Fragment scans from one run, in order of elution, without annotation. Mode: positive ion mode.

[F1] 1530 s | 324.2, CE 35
[212.1, 4]  [268.1, 100]  [279.0, 1]

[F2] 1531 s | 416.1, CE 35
[152.0, 6]  [284.1, 100]

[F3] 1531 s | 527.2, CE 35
[161.7, 6]  [185.7, 19]  [201.3, 7]  [275.1, 100]  [294.4, 15]  [297.3, 7]  [334.8, 5]  [347.1, 22]  [349.1, 14]  [365.1, 34]  [369.3, 12]  [381.2, 8]  [396.2, 66]  [398.0, 16]  [406.6, 16]  [407.3, 8]  [412.1, 6]  [420.8, 6]  [423.3, 6]  [431.6, 11]  [467.2, 4]  [469.1, 7]  [482.1, 9]  [486.1, 19]  [490.6, 12]  [491.2, 11]  [499.5, 36]  [509.4, 60]  [510.1, 9]

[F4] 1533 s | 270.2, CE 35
[136.9, 2]  [137.9, 2]  [252.9, 100]

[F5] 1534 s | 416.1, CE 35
[151.9, 5]  [284.1, 100]

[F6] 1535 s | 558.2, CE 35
[163.7, 1]  [204.0, 1]  [245.9, 2]  [260.8, 1]  [262.0, 12]  [268.2, 1]  [276.0, 3]  [305.4, 7]  [306.0, 70]  [323.6, 2]  [342.0, 4]  [344.4, 1]  [347.7, 4]  [352.0, 15]  [361.1, 1]  [366.2, 3]  [378.1, 77]  [389.7, 1]  [395.9, 40]  [424.1, 3]  [425.4, 1]  [450.1, 4]  [468.1, 100]  [495.2, 1]  [496.4, 1]  [511.8, 2]  [521.1, 2]  [539.9, 2]

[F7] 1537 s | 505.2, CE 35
[157.1, 3]  [163.0, 13]  [199.1, 5]  [216.4, 3]  [217.1, 4]  [223.0, 5]  [226.1, 2]  [244.3, 2]  [245.1, 5]  [252.3, 19]  [253.0, 100]  [254.5, 3]  [301.1, 2]  [308.9, 4]  [311.1, 9]  [312.1, 4]  [313.3, 10]  [325.1, 12]  [342.9, 8]  [372.3, 5]  [373.0, 6]  [414.5, 35]  [415.3, 14]  [459.8, 6]  [469.1, 11]  [471.2, 3]  [487.4, 18]  [496.8, 5]

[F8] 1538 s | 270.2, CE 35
[252.9, 100]

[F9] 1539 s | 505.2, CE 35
[163.7, 4]  [180.0, 3]  [199.7, 3]  [210.1, 6]  [212.9, 3]  [217.0, 6]  [219.3, 6]  [233.4, 4]  [253.0, 71]  [254.1, 100]  [260.2, 10]  [282.1, 4]  [284.0, 17]  [287.1, 3]  [305.7, 2]  [313.1, 7]  [318.3, 3]  [343.2, 4]  [354.9, 6]  [355.5, 6]  [358.5, 12]  [379.6, 6]  [381.4, 6]  [390.2, 5]  [401.2, 8]  [404.1, 6]  [406.0, 20]  [416.0, 16]  [417.0, 9]  [442.5, 3]  [458.2, 4]  [460.1, 6]  [462.1, 4]  [470.0, 6]  [472.5, 37]  [488.5, 10]

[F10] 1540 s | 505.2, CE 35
[157.1, 2]  [162.9, 9]  [199.0, 5]  [217.1, 2]  [245.0, 1]  [253.0, 100]  [254.6, 3]  [255.4, 5]  [271.1, 1]  [307.8, 2]  [310.4, 1]  [313.0, 3]  [324.9, 12]  [325.9, 3]  [343.1, 2]  [346.0, 2]  [370.9, 2]  [372.8, 2]  [376.3, 1]  [415.0, 28]  [443.2, 1]  [445.0, 3]  [446.1, 1]  [459.3, 4]  [477.1, 1]  [487.2, 3]

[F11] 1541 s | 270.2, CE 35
[252.4, 16]  [253.0, 100]

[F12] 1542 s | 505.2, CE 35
[177.9, 6]  [181.1, 3]  [198.9, 5]  [201.0, 7]  [226.1, 7]  [230.1, 5]  [236.2, 8]  [253.0, 100]  [254.1, 94]  [255.2, 9]  [278.6, 6]  [307.1, 9]  [310.2, 4]  [326.8, 30]  [340.1, 2]  [348.3, 10]  [372.0, 16]  [381.2, 12]  [411.2, 24]  [413.6, 11]  [415.8, 58]  [416.9, 13]  [425.0, 12]  [428.9, 15]  [433.8, 4]  [446.2, 3]  [447.3, 4]  [460.5, 22]  [464.6, 4]  [467.4, 2]  [470.3, 11]  [471.5, 15]  [488.2, 48]  [489.2, 8]  [499.3, 4]

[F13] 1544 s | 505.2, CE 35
[145.0, 2]  [162.9, 6]  [174.9, 2]  [197.1, 3]  [199.1, 1]  [211.0, 2]  [252.8, 100]  [253.4, 1]  [286.9, 8]  [306.9, 4]  [308.1, 6]  [311.2, 3]  [313.0, 4]  [325.0, 2]  [342.7, 4]  [370.4, 1]  [389.1, 1]  [400.5, 3]  [414.6, 36]  [431.6, 2]  [446.8, 4]  [461.3, 2]  [469.0, 2]  [470.3, 1]  [474.2, 4]  [482.1, 5]  [485.2, 1]  [487.3, 3]  [490.2, 6]

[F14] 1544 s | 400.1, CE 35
[135.9, 100]  [268.0, 64]

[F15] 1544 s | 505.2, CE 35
[155.0, 7]  [190.9, 26]  [197.1, 21]  [205.2, 3]  [217.1, 4]  [242.7, 8]  [252.5, 13]  [253.2, 21]  [254.1, 100]  [255.1, 56]  [255.7, 4]  [291.1, 6]  [313.2, 18]  [319.9, 12]  [324.8, 11]  [337.3, 5]  [342.7, 14]  [359.3, 8]  [360.0, 4]  [361.1, 17]  [369.1, 6]  [372.1, 29]  [378.9, 10]  [380.3, 12]  [399.3, 14]  [415.1, 43]  [416.0, 13]  [424.6, 22]  [452.4, 4]  [453.9, 25]  [460.3, 9]  [464.2, 18]  [470.0, 8]  [471.1, 19]  [472.2, 6]  [488.4, 58]

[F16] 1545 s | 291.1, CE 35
[102.2, 4]  [110.0, 4]  [111.0, 3]  [112.9, 5]  [136.8, 3]  [148.0, 9]  [149.7, 4]  [150.9, 17]  [157.0, 3]  [158.7, 14]  [163.1, 5]  [169.0, 3]  [176.7, 3]  [178.8, 18]  [195.3, 6]  [201.0, 10]  [209.1, 6]  [210.7, 4]  [214.8, 14]  [216.2, 7]  [217.2, 9]  [224.7, 3]  [230.9, 8]  [233.0, 3]  [245.1, 14]  [247.0, 5]  [249.0, 5]  [254.1, 3]  [255.3, 8]  [260.5, 3]  [263.4, 10]  [267.0, 16]  [273.1, 100]  [273.7, 7]  [275.3, 3]  [282.3, 4]

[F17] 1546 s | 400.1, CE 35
[118.9, 1]  [135.9, 100]  [268.0, 66]

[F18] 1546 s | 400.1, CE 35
[135.9, 100]  [136.9, 62]  [268.1, 33]  [269.1, 60]

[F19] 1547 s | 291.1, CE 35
[129.1, 4]  [141.1, 5]  [141.9, 4]  [147.8, 7]  [150.9, 11]  [158.9, 14]  [161.9, 4]  [170.9, 7]  [175.1, 5]  [179.1, 14]  [181.0, 4]  [187.7, 6]  [188.7, 4]  [191.9, 8]  [195.1, 6]  [199.1, 6]  [201.1, 11]  [202.8, 13]  [208.0, 5]  [210.1, 5]  [219.0, 8]  [222.3, 7]  [227.0, 9]  [228.0, 4]  [235.2, 5]  [242.0, 5]  [244.9, 14]  [249.4, 12]  [255.2, 9]  [263.2, 13]  [271.5, 7]  [273.0, 100]  [274.5, 13]  [275.9, 6]  [282.4, 9]  [285.3, 10]

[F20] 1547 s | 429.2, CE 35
[120.9, 2]  [137.9, 6]  [221.0, 2]  [250.0, 10]  [267.1, 100]  [300.1, 3]  [411.0, 1]  [412.3, 1]

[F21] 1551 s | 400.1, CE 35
[135.9, 100]  [268.1, 55]

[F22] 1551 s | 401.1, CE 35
[118.9, 1]  [135.9, 100]  [137.0, 60]  [268.1, 35]  [269.0, 65]

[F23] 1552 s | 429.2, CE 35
[121.0, 2]  [138.0, 4]  [221.2, 2]  [250.0, 9]  [267.1, 100]  [300.0, 2]  [411.1, 2]  [412.2, 4]

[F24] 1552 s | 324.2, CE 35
[212.1, 3]  [238.0, 2]  [268.1, 100]  [305.9, 1]

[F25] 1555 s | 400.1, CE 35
[135.9, 100]  [136.9, 59]  [268.0, 26]  [269.2, 60]  [383.0, 1]

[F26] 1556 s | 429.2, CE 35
[121.0, 2]  [138.0, 5]  [221.2, 2]  [250.1, 10]  [267.1, 100]  [300.1, 3]  [411.1, 1]  [412.2, 3]

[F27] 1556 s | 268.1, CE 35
[88.9, 6]  [135.9, 100]  [162.9, 1]  [196.8, 4]  [212.1, 5]  [215.1, 2]  [226.4, 1]  [232.0, 3]  [232.9, 25]  [249.6, 5]  [250.6, 47]  [259.1, 2]

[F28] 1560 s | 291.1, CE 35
[102.0, 3]  [114.0, 3]  [120.0, 3]  [122.8, 3]  [129.9, 9]  [143.9, 4]  [144.8, 2]  [148.0, 35]  [151.1, 8]  [157.2, 2]  [158.9, 2]  [160.7, 3]  [164.8, 2]  [169.0, 2]  [175.0, 5]  [178.8, 3]  [189.2, 6]  [201.1, 8]  [204.9, 7]  [213.2, 13]  [216.1, 2]  [217.1, 2]  [229.3, 2]  [230.8, 6]  [234.2, 4]  [244.9, 12]  [246.9, 3]  [248.2, 2]  [249.2, 7]  [263.1, 8]  [267.6, 2]  [271.2, 4]  [273.1, 100]  [274.1, 7]  [274.8, 2]  [284.6, 4]

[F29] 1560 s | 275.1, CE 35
[88.8, 4]  [95.0, 6]  [107.0, 3]  [108.6, 2]  [112.9, 34]  [126.9, 9]  [130.8, 3]  [131.9, 8]  [134.9, 4]  [159.0, 2]  [173.1, 4]  [176.1, 3]  [183.0, 4]  [185.0, 32]  [186.2, 2]  [187.3, 2]  [198.7, 6]  [201.1, 3]  [204.1, 3]  [211.1, 6]  [212.0, 2]  [215.1, 6]  [226.9, 8]  [229.2, 15]  [230.1, 11]  [231.0, 8]  [233.1, 7]  [233.9, 5]  [239.1, 11]  [245.9, 3]  [251.4, 7]  [256.9, 100]  [258.1, 15]  [265.7, 9]  [266.5, 7]  [275.0, 3]

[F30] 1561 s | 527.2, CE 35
[241.2, 7]  [245.1, 5]  [251.7, 4]  [255.2, 5]  [262.8, 8]  [275.2, 81]  [301.1, 8]  [305.4, 6]  [327.3, 3]  [335.3, 2]  [347.0, 100]  [347.9, 7]  [348.9, 2]  [362.6, 2]  [363.2, 3]  [365.0, 95]  [366.1, 4]  [372.9, 4]  [394.0, 12]  [394.9, 6]  [396.2, 32]  [396.9, 6]  [398.3, 5]  [409.0, 6]  [430.9, 4]  [437.1, 4]  [463.4, 15]  [464.4, 3]  [481.1, 5]  [484.2, 4]  [498.5, 3]  [499.2, 6]  [500.3, 4]  [501.7, 14]  [509.1, 35]  [510.4, 8]

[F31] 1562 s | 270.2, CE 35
[252.9, 100]

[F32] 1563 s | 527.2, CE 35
[237.0, 5]  [245.1, 11]  [263.0, 6]  [265.0, 2]  [275.1, 100]  [301.5, 3]  [311.0, 3]  [327.2, 11]  [331.3, 5]  [335.2, 4]  [337.4, 3]  [347.1, 98]  [348.0, 6]  [350.1, 2]  [363.1, 2]  [363.9, 8]  [365.1, 93]  [367.3, 2]  [386.5, 4]  [394.0, 2]  [394.6, 7]  [396.2, 18]  [397.9, 4]  [401.1, 2]  [403.1, 2]  [409.3, 4]  [411.1, 3]  [437.1, 4]  [452.5, 4]  [454.8, 3]  [480.9, 4]  [482.9, 2]  [491.2, 3]  [499.0, 9]  [509.3, 24]  [510.3, 7]

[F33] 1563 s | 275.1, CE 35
[107.0, 3]  [112.9, 36]  [126.9, 11]  [130.0, 6]  [130.9, 3]  [132.1, 3]  [143.0, 2]  [144.9, 3]  [149.1, 2]  [154.1, 4]  [159.0, 6]  [162.9, 3]  [173.0, 3]  [183.0, 3]  [185.1, 34]  [186.9, 4]  [196.9, 5]  [203.0, 4]  [210.9, 10]  [215.4, 3]  [221.3, 6]  [223.7, 3]  [227.1, 8]  [229.1, 8]  [230.1, 3]  [233.0, 4]  [233.8, 2]  [239.0, 16]  [243.2, 2]  [245.2, 5]  [245.9, 2]  [247.2, 6]  [251.2, 3]  [254.9, 3]  [257.0, 100]  [260.2, 8]

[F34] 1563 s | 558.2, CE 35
[262.0, 13]  [276.0, 1]  [306.0, 46]  [307.7, 2]  [341.8, 2]  [347.9, 3]  [352.0, 11]  [360.0, 2]  [378.1, 67]  [390.0, 1]  [396.0, 34]  [431.9, 1]  [450.0, 6]  [468.0, 100]  [498.6, 1]

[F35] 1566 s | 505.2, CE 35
[162.8, 3]  [199.2, 3]  [208.1, 7]  [218.0, 1]  [220.9, 4]  [246.1, 1]  [252.4, 14]  [253.0, 100]  [261.2, 4]  [266.1, 4]  [270.9, 6]  [288.8, 4]  [290.7, 1]  [309.3, 5]  [310.3, 8]  [312.3, 4]  [313.4, 14]  [324.3, 4]  [325.2, 7]  [331.9, 2]  [340.4, 6]  [342.9, 9]  [376.2, 7]  [378.9, 5]  [414.8, 13]  [424.0, 4]  [487.2, 6]

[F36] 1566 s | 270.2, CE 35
[252.8, 100]

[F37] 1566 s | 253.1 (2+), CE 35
[72.9, 6]  [84.8, 6]  [90.8, 13]  [97.0, 4]  [109.0, 1]  [115.2, 1]  [127.0, 14]  [132.8, 2]  [144.9, 42]  [151.0, 2]  [155.2, 1]  [157.0, 2]  [162.9, 100]  [168.9, 8]  [183.0, 1]  [186.9, 2]  [193.2, 1]  [195.2, 2]  [197.1, 2]  [199.0, 35]  [207.1, 6]  [211.1, 3]  [211.9, 1]  [217.0, 19]  [225.2, 3]  [235.0, 21]  [236.1, 3]  [244.1, 3]

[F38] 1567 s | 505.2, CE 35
[164.0, 17]  [165.9, 12]  [218.1, 28]  [234.3, 11]  [246.4, 20]  [247.1, 9]  [253.0, 100]  [254.0, 85]  [278.2, 12]  [303.5, 12]  [311.2, 20]  [312.6, 30]  [313.3, 80]  [314.0, 11]  [326.0, 17]  [329.2, 22]  [335.2, 12]  [344.0, 23]  [350.6, 21]  [359.0, 34]  [371.1, 27]  [372.1, 41]  [376.3, 38]  [378.7, 27]  [384.1, 11]  [399.7, 10]  [415.1, 20]  [415.8, 22]  [428.2, 12]  [446.2, 18]  [447.1, 13]  [460.2, 19]  [463.2, 30]  [477.2, 13]  [482.0, 8]  [488.2, 37]

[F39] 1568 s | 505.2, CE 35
[163.3, 3]  [169.4, 2]  [174.8, 4]  [181.2, 1]  [183.0, 1]  [199.0, 6]  [216.9, 8]  [218.1, 2]  [245.1, 9]  [253.0, 100]  [254.4, 7]  [255.1, 6]  [256.1, 2]  [288.6, 1]  [291.1, 1]  [309.2, 4]  [310.1, 6]  [311.1, 3]  [312.3, 3]  [325.2, 12]  [339.2, 2]  [341.7, 2]  [342.8, 6]  [343.4, 1]  [355.8, 5]  [372.1, 6]  [390.4, 4]  [394.9, 3]  [414.2, 2]  [415.0, 8]  [443.0, 1]  [469.2, 3]  [470.2, 4]  [486.5, 2]  [487.2, 6]  [494.0, 5]

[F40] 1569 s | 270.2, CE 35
[252.9, 100]

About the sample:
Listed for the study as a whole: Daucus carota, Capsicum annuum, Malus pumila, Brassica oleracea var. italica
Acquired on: LTQ-FT (Thermo Fisher Scientific)
Sample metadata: tissue: fruit; organism: Cucurbita maxima; isolate: KDRI2022_SE62_KP014
Study: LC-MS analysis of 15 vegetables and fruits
